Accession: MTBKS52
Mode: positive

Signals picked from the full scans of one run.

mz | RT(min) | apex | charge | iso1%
636.195 | 11.51 | 2.9e1 | - | -
532.354 | 11.52 | 1.0e2 | - | -
634.215 | 11.52 | 3.1e1 | - | -
545.780 | 11.53 | 1.4e1 | - | -
104.107 | 11.53 | 1.1e1 | - | -
547.352 | 11.53 | 2.9e1 | - | -
617.263 | 11.53 | 2.5e1 | - | -
643.217 | 11.53 | 8.1e0 | - | -
497.323 | 11.55 | 4.0e1 | - | -
186.975 | 11.56 | 4.5e1 | - | -
410.194 | 11.56 | 9.1e0 | - | -
128.956 | 11.57 | 3.4e1 | - | -
143.966 | 11.57 | 3.1e1 | - | -
145.953 | 11.57 | 1.9e1 | - | -
112.516 | 11.57 | 1.5e1 | - | -
171.990 | 11.57 | 8.1e0 | - | -
1051.645 | 11.58 | 2.9e1 | - | -
262.227 | 11.58 | 1.7e1 | - | -
139.995 | 11.59 | 5.7e1 | - | -
546.355 | 11.59 | 5.4e1 | - | -
287.622 | 11.59 | 1.5e1 | - | -
101.507 | 11.59 | 9.1e0 | - | -
261.231 | 11.60 | 7.8e1 | - | -
480.299 | 11.60 | 4.1e1 | - | -
111.523 | 11.60 | 3.4e1 | - | -
229.060 | 11.60 | 1.2e1 | - | -
130.970 | 11.61 | 3.1e1 | - | -
159.968 | 11.61 | 1.1e1 | - | -
100.010 | 11.62 | 1.4e1 | - | -
100.509 | 11.63 | 4.4e1 | - | -
530.260 | 11.63 | 2.0e1 | - | -
551.225 | 11.63 | 8.1e0 | - | -
542.327 | 11.64 | 7.6e1 | - | -
546.347 | 11.64 | 4.9e1 | - | -
452.240 | 11.64 | 3.3e1 | - | -
333.248 | 11.65 | 9.6e1 | - | -
336.273 | 11.65 | 6.4e1 | - | -
569.243 | 11.67 | 3.2e1 | - | -
115.964 | 11.67 | 2.7e1 | - | -
337.161 | 11.69 | 8.1e0 | - | -
538.314 | 11.70 | 9.1e1 | - | -
568.242 | 11.70 | 3.5e1 | - | -
130.975 | 11.70 | 2.6e1 | - | -
112.520 | 11.71 | 3.0e1 | - | -
139.016 | 11.71 | 1.1e1 | - | -
186.967 | 11.72 | 4.9e1 | - | -
279.240 | 11.73 | 1.1e2 | - | -
529.255 | 11.73 | 6.0e1 | - | -
565.167 | 11.73 | 1.1e1 | - | -
110.022 | 11.75 | 4.0e1 | - | -
130.969 | 11.75 | 3.1e1 | - | -
184.994 | 11.75 | 4.4e1 | - | -
100.010 | 11.75 | 1.0e1 | - | -
113.967 | 11.76 | 7.2e1 | - | -
139.991 | 11.76 | 6.1e1 | - | -
635.216 | 11.76 | 4.0e1 | - | -
470.238 | 11.76 | 1.6e1 | - | -
139.038 | 11.76 | 7.4e0 | - | -
527.245 | 11.77 | 4.7e1 | - | -
472.243 | 11.77 | 4.1e0 | - | -
488.265 | 11.79 | 3.7e1 | - | -
334.246 | 11.80 | 1.9e1 | - | -
144.986 | 11.80 | 1.8e1 | - | -
508.255 | 11.80 | 1.1e1 | - | -
149.990 | 11.80 | 8.6e0 | - | -
496.345 | 11.81 | 7.7e1 | - | -
128.954 | 11.82 | 3.5e1 | - | -
561.305 | 11.82 | 1.9e1 | - | -
619.287 | 11.83 | 5.3e1 | - | -
113.965 | 11.84 | 5.1e1 | - | -
223.988 | 11.84 | 1.9e1 | - | -
159.969 | 11.84 | 1.1e1 | - | -
101.008 | 11.85 | 1.0e1 | - | -
178.996 | 11.86 | 9.1e0 | - | -
598.322 | 11.86 | 2.5e1 | - | -
112.016 | 11.87 | 1.2e2 | - | -
596.300 | 11.87 | 1.7e1 | - | -
102.507 | 11.87 | 6.1e0 | - | -
601.270 | 11.88 | 2.2e1 | - | -
650.185 | 11.88 | 1.3e1 | - | -
579.288 | 11.89 | 1.2e2 | - | -
114.972 | 11.89 | 1.2e1 | - | -
655.194 | 11.89 | 1.0e1 | - | -
130.966 | 11.90 | 2.8e1 | - | -
113.014 | 11.91 | 2.3e1 | - | -
124.962 | 11.91 | 1.2e1 | - | -
139.031 | 11.91 | 8.6e0 | - | -
128.956 | 11.91 | 4.5e1 | - | -
100.010 | 11.91 | 9.1e0 | - | -
102.094 | 11.91 | 6.9e0 | - | -
338.284 | 11.92 | 2.9e1 | - | -
130.970 | 11.93 | 2.3e1 | - | -
155.979 | 11.93 | 5.7e0 | - | -
165.990 | 11.94 | 2.4e1 | - | -
102.032 | 11.94 | 5.1e0 | - | -
143.966 | 11.95 | 3.7e1 | - | -
619.298 | 11.96 | 4.2e1 | - | -
454.359 | 11.97 | 4.0e1 | - | -
140.986 | 11.97 | 2.8e1 | - | -
497.335 | 11.97 | 2.2e1 | - | -
523.280 | 11.97 | 2.1e1 | - | -
112.514 | 11.97 | 2.1e1 | - | -
144.999 | 11.97 | 1.5e1 | - | -
145.973 | 11.97 | 9.2e0 | - | -
114.972 | 11.97 | 6.1e0 | - | -
158.971 | 11.97 | 7.4e1 | - | -
423.338 | 11.97 | 6.2e1 | - | -
467.370 | 11.97 | 4.0e1 | - | -
124.956 | 11.97 | 6.1e0 | - | -
141.969 | 11.98 | 6.9e1 | - | -
402.295 | 11.98 | 6.6e1 | - | -
415.310 | 11.98 | 5.7e1 | - | -
241.883 | 11.98 | 2.4e1 | - | -
503.346 | 11.98 | 2.0e1 | - | -
100.008 | 11.98 | 1.5e1 | - | -
396.336 | 11.99 | 1.1e2 | - | -
243.884 | 12.00 | 1.6e1 | - | -
528.421 | 12.01 | 7.5e1 | - | -
143.959 | 12.02 | 3.4e1 | - | -
322.296 | 12.02 | 2.6e1 | - | -
158.967 | 12.02 | 7.1e1 | - | -
446.321 | 12.02 | 4.4e1 | - | -
398.360 | 12.02 | 8.1e0 | - | -
184.987 | 12.03 | 4.9e1 | - | -
223.994 | 12.03 | 2.8e1 | - | -
403.298 | 12.03 | 2.3e1 | - | -
196.000 | 12.03 | 1.4e1 | - | -
151.106 | 12.03 | 8.1e0 | - | -
358.271 | 12.04 | 7.1e1 | - | -
100.511 | 12.04 | 5.2e1 | - | -
128.952 | 12.04 | 2.4e1 | - | -
113.015 | 12.06 | 2.2e1 | - | -
498.408 | 12.07 | 5.6e1 | - | -
423.327 | 12.07 | 4.6e1 | - | -
367.333 | 12.07 | 1.9e1 | - | -
117.963 | 12.08 | 1.3e1 | - | -
141.001 | 12.08 | 3.2e1 | - | -
476.290 | 12.08 | 1.4e1 | - | -
336.284 | 12.09 | 9.3e1 | - | -
184.990 | 12.09 | 4.8e1 | - | -
149.952 | 12.09 | 1.5e1 | - | -
125.967 | 12.09 | 1.5e1 | - | -
528.419 | 12.10 | 6.7e1 | - | -
141.954 | 12.11 | 6.2e1 | - | -
101.073 | 12.11 | 2.2e1 | - | -
111.979 | 12.11 | 9.8e0 | - | -
484.385 | 12.13 | 1.2e2 | - | -
455.293 | 12.13 | 9.7e1 | - | -
410.350 | 12.13 | 6.6e1 | - | -
393.332 | 12.13 | 2.3e1 | - | -
518.320 | 12.13 | 4.5e1 | - | -
112.523 | 12.13 | 2.2e1 | - | -
115.971 | 12.14 | 3.1e1 | - | -
140.960 | 12.15 | 2.1e1 | - | -
166.979 | 12.15 | 9.1e0 | - | -
101.003 | 12.16 | 6.9e0 | - | -
277.191 | 12.17 | 4.9e1 | - | -
436.291 | 12.17 | 1.5e1 | - | -
117.963 | 12.17 | 1.2e1 | - | -
124.960 | 12.17 | 8.1e0 | - | -
519.350 | 12.18 | 1.4e1 | - | -
297.136 | 12.19 | 1.0e1 | - | -
459.332 | 12.20 | 4.8e1 | - | -
142.990 | 12.20 | 2.0e1 | - | -
101.075 | 12.20 | 1.6e1 | - | -
399.249 | 12.20 | 1.4e1 | - | -
159.979 | 12.20 | 9.1e0 | - | -
110.019 | 12.22 | 4.5e1 | - | -
154.974 | 12.22 | 3.7e1 | - | -
434.228 | 12.22 | 1.6e1 | - | -
371.278 | 12.23 | 8.5e1 | - | -
141.962 | 12.23 | 7.1e1 | - | -
113.016 | 12.23 | 2.6e1 | - | -
100.013 | 12.23 | 1.5e1 | - | -
553.266 | 12.23 | 8.1e0 | - | -
184.995 | 12.24 | 4.6e1 | - | -
100.959 | 12.25 | 7.1e0 | - | -
140.994 | 12.26 | 4.2e1 | - | -
532.394 | 12.27 | 2.1e1 | - | -
284.923 | 12.28 | 9.8e0 | - | -
125.961 | 12.29 | 1.3e1 | - | -
223.991 | 12.30 | 3.2e1 | - | -
126.977 | 12.30 | 1.5e1 | - | -
195.995 | 12.31 | 1.3e1 | - | -
178.989 | 12.31 | 1.2e1 | - | -
110.515 | 12.31 | 5.9e0 | - | -
337.266 | 12.32 | 1.3e1 | - | -
598.297 | 12.33 | 1.0e1 | - | -
143.964 | 12.34 | 4.5e1 | - | -
139.992 | 12.35 | 7.4e1 | - | -
154.979 | 12.35 | 3.5e1 | - | -
153.970 | 12.35 | 1.1e1 | - | -
245.883 | 12.35 | 1.1e1 | - | -
169.983 | 12.35 | 9.1e0 | - | -
458.354 | 12.36 | 5.1e0 | - | -
158.967 | 12.37 | 6.2e1 | - | -
241.894 | 12.37 | 3.1e1 | - | -
184.994 | 12.38 | 5.3e1 | - | -
128.958 | 12.38 | 3.2e1 | - | -
144.990 | 12.38 | 1.4e1 | - | -
101.506 | 12.38 | 9.1e0 | - | -
151.974 | 12.39 | 9.1e0 | - | -
246.877 | 12.39 | 5.2e0 | - | -
111.522 | 12.41 | 4.3e1 | - | -
146.981 | 12.42 | 5.7e0 | - | -
434.258 | 12.43 | 6.1e0 | - | -
165.993 | 12.45 | 3.8e1 | - | -
125.970 | 12.45 | 1.9e1 | - | -
579.298 | 12.46 | 5.5e1 | - | -
598.312 | 12.46 | 7.1e0 | - | -
159.979 | 12.46 | 6.1e0 | - | -
147.958 | 12.46 | 6.1e0 | - | -
112.966 | 12.47 | 8.3e0 | - | -
512.416 | 12.49 | 3.1e1 | - | -
313.902 | 12.49 | 1.2e1 | - | -
117.968 | 12.51 | 1.2e1 | - | -
523.365 | 12.52 | 7.0e1 | - | -
113.014 | 12.52 | 2.7e1 | - | -
114.078 | 12.52 | 9.1e0 | - | -
112.520 | 12.52 | 3.0e1 | - | -
128.953 | 12.53 | 2.4e1 | - | -
149.029 | 12.54 | 2.7e1 | - | -
100.018 | 12.55 | 1.2e1 | - | -
336.274 | 12.55 | 8.1e0 | - | -
579.289 | 12.57 | 4.8e1 | - | -
110.019 | 12.57 | 3.9e1 | - | -
223.995 | 12.57 | 3.6e1 | - | -
101.004 | 12.57 | 9.9e0 | - | -
112.087 | 12.57 | 6.1e0 | - | -
151.977 | 12.58 | 1.5e1 | - | -
141.969 | 12.59 | 8.6e1 | - | -
184.992 | 12.59 | 5.3e1 | - | -
473.353 | 12.60 | 6.8e1 | - | -
182.970 | 12.60 | 6.3e1 | - | -
111.523 | 12.60 | 4.9e1 | - | -
195.983 | 12.60 | 6.1e0 | - | -
483.402 | 12.60 | 5.1e0 | - | -
523.359 | 12.61 | 5.9e1 | - | -
102.092 | 12.62 | 8.1e0 | - | -
282.931 | 12.62 | 8.1e0 | - | -
113.016 | 12.62 | 2.9e1 | - | -
306.899 | 12.62 | 8.1e0 | - | -
113.965 | 12.64 | 5.4e1 | - | -
110.021 | 12.64 | 3.1e1 | - | -
159.982 | 12.64 | 7.1e0 | - | -
143.963 | 12.65 | 5.9e1 | - | -
301.144 | 12.65 | 3.1e1 | - | -
138.971 | 12.65 | 2.1e1 | - | -
241.884 | 12.65 | 2.1e1 | - | -
130.971 | 12.65 | 1.6e1 | - | -
101.067 | 12.66 | 1.5e1 | - | -
149.029 | 12.67 | 2.4e1 | - | -
112.962 | 12.67 | 1.1e1 | - | -
158.971 | 12.68 | 5.1e1 | - | -
127.973 | 12.68 | 6.1e0 | - | -
381.109 | 12.68 | 5.1e0 | - | -
283.224 | 12.68 | 1.4e1 | - | -
140.999 | 12.69 | 3.7e1 | - | -
142.987 | 12.69 | 1.8e1 | - | -
199.193 | 12.69 | 4.1e0 | - | -
468.391 | 12.70 | 4.5e1 | - | -
196.006 | 12.70 | 1.8e1 | - | -
112.517 | 12.71 | 3.5e1 | - | -
144.985 | 12.71 | 1.4e1 | - | -
146.983 | 12.71 | 8.2e0 | - | -
514.419 | 12.71 | 3.5e0 | - | -
151.976 | 12.72 | 7.2e0 | - | -
473.357 | 12.73 | 8.3e1 | - | -
103.961 | 12.73 | 6.4e0 | - | -
152.000 | 12.73 | 6.1e0 | - | -
176.978 | 12.73 | 5.1e0 | - | -
141.971 | 12.74 | 7.6e1 | - | -
108.511 | 12.74 | 5.1e0 | - | -
566.544 | 12.74 | 4.1e0 | - | -
128.959 | 12.75 | 2.7e1 | - | -
146.983 | 12.75 | 8.2e0 | - | -
126.973 | 12.76 | 1.3e1 | - | -
115.966 | 12.77 | 3.7e1 | - | -
113.018 | 12.77 | 2.9e1 | - | -
108.965 | 12.77 | 1.3e1 | - | -
429.328 | 12.78 | 1.1e2 | - | -
110.018 | 12.78 | 5.1e1 | - | -
223.991 | 12.78 | 3.5e1 | - | -
482.446 | 12.78 | 4.1e0 | - | -
184.990 | 12.79 | 7.0e1 | - | -
424.368 | 12.79 | 3.8e1 | - | -
130.964 | 12.79 | 2.3e1 | - | -
156.989 | 12.79 | 1.5e1 | - | -
125.963 | 12.80 | 1.4e1 | - | -
183.984 | 12.80 | 1.2e1 | - | -
260.895 | 12.80 | 8.1e0 | - | -
102.099 | 12.80 | 6.1e0 | - | -
113.513 | 12.80 | 4.1e0 | - | -
165.991 | 12.81 | 3.6e1 | - | -
109.965 | 12.81 | 5.7e0 | - | -
141.958 | 12.82 | 4.0e1 | - | -
108.023 | 12.82 | 9.5e0 | - | -
144.996 | 12.83 | 6.8e0 | - | -
100.509 | 12.84 | 6.3e1 | - | -
153.999 | 12.84 | 6.1e0 | - | -
429.320 | 12.84 | 1.0e2 | - | -
386.300 | 12.84 | 2.5e1 | - | -
142.989 | 12.84 | 2.5e1 | - | -
178.991 | 12.84 | 1.9e1 | - | -
125.959 | 12.85 | 1.3e1 | - | -
113.967 | 12.86 | 4.5e1 | - | -
363.312 | 12.87 | 3.6e1 | - | -
112.520 | 12.87 | 3.1e1 | - | -
313.240 | 12.87 | 1.1e1 | - | -
452.413 | 12.87 | 5.1e0 | - | -
241.884 | 12.88 | 2.8e1 | - | -
380.357 | 12.89 | 7.1e0 | - | -
385.294 | 12.90 | 8.3e1 | - | -
126.976 | 12.92 | 2.2e1 | - | -
114.015 | 12.92 | 9.1e0 | - | -
155.968 | 12.92 | 8.1e0 | - | -
182.970 | 12.93 | 7.9e1 | - | -
158.969 | 12.93 | 4.3e1 | - | -
154.969 | 12.94 | 3.9e1 | - | -
128.953 | 12.94 | 2.0e1 | - | -
474.370 | 12.94 | 1.0e1 | - | -
295.905 | 12.94 | 9.1e0 | - | -
110.527 | 12.94 | 8.1e0 | - | -
133.942 | 12.94 | 5.1e0 | - | -
139.991 | 12.95 | 9.6e1 | - | -
165.988 | 12.95 | 4.1e1 | - | -
114.082 | 12.95 | 8.1e0 | - | -
113.528 | 12.95 | 5.1e0 | - | -
101.965 | 12.96 | 8.1e0 | - | -
355.279 | 12.96 | 6.1e0 | - | -
108.520 | 12.96 | 6.1e0 | - | -
890.509 | 12.96 | 6.1e0 | - | -
604.555 | 12.97 | 5.1e0 | - | -
101.069 | 12.98 | 2.3e1 | - | -
156.990 | 12.98 | 1.7e1 | - | -
153.992 | 12.98 | 1.0e1 | - | -
168.005 | 12.98 | 8.1e0 | - | -
110.953 | 12.99 | 6.1e0 | - | -
747.416 | 13.00 | 6.1e0 | - | -
142.993 | 13.01 | 2.7e1 | - | -
101.008 | 13.01 | 9.7e0 | - | -
173.000 | 13.01 | 8.0e0 | - | -
145.957 | 13.01 | 2.8e1 | - | -
114.014 | 13.01 | 6.6e0 | - | -
340.360 | 13.02 | 3.0e1 | - | -
532.411 | 13.02 | 1.9e1 | - | -
158.970 | 13.03 | 4.9e1 | - | -
127.968 | 13.03 | 8.9e0 | - | -
341.274 | 13.04 | 6.3e1 | - | -
113.967 | 13.04 | 4.2e1 | - | -
241.883 | 13.04 | 2.7e1 | - | -
171.137 | 13.04 | 4.9e0 | - | -
128.954 | 13.05 | 2.1e1 | - | -
124.959 | 13.05 | 1.0e1 | - | -
157.021 | 13.05 | 7.1e0 | - | -
510.360 | 13.06 | 1.7e1 | - | -
103.959 | 13.06 | 6.1e0 | - | -
455.212 | 13.06 | 6.1e0 | - | -
101.963 | 13.06 | 5.1e0 | - | -
143.967 | 13.06 | 6.3e1 | - | -
112.519 | 13.06 | 3.0e1 | - | -
342.274 | 13.07 | 1.4e1 | - | -
112.968 | 13.07 | 7.1e0 | - | -
185.982 | 13.07 | 6.0e0 | - | -
113.017 | 13.08 | 3.5e1 | - | -
101.067 | 13.08 | 1.9e1 | - | -
727.437 | 13.08 | 6.1e0 | - | -
100.011 | 13.09 | 2.2e1 | - | -
147.960 | 13.09 | 7.1e0 | - | -
186.980 | 13.10 | 4.3e1 | - | -
125.964 | 13.10 | 1.4e1 | - | -
564.541 | 13.10 | 5.1e0 | - | -
133.931 | 13.10 | 5.1e0 | - | -
184.988 | 13.11 | 6.0e1 | - | -
245.890 | 13.11 | 1.5e1 | - | -
145.955 | 13.12 | 3.1e1 | - | -
606.626 | 13.12 | 6.1e0 | - | -
112.937 | 13.12 | 5.1e0 | - | -
140.999 | 13.12 | 4.6e1 | - | -
534.528 | 13.13 | 8.1e0 | - | -
109.973 | 13.13 | 6.1e0 | - | -
182.974 | 13.14 | 7.6e1 | - | -
110.022 | 13.14 | 4.0e1 | - | -
149.999 | 13.14 | 1.3e1 | - | -
117.971 | 13.14 | 1.2e1 | - | -
115.965 | 13.16 | 2.3e1 | - | -
101.505 | 13.16 | 1.4e1 | - | -
102.028 | 13.16 | 1.2e1 | - | -
200.983 | 13.16 | 7.8e0 | - | -
111.522 | 13.17 | 6.5e1 | - | -
158.967 | 13.17 | 5.0e1 | - | -
340.366 | 13.17 | 2.9e1 | - | -
578.575 | 13.17 | 7.1e0 | - | -
143.962 | 13.17 | 5.9e1 | - | -
172.967 | 13.17 | 6.1e0 | - | -
101.964 | 13.18 | 7.1e0 | - | -
662.675 | 13.18 | 5.9e0 | - | -
565.204 | 13.19 | 1.6e1 | - | -
562.187 | 13.21 | 9.1e0 | - | -
678.471 | 13.21 | 4.1e0 | - | -
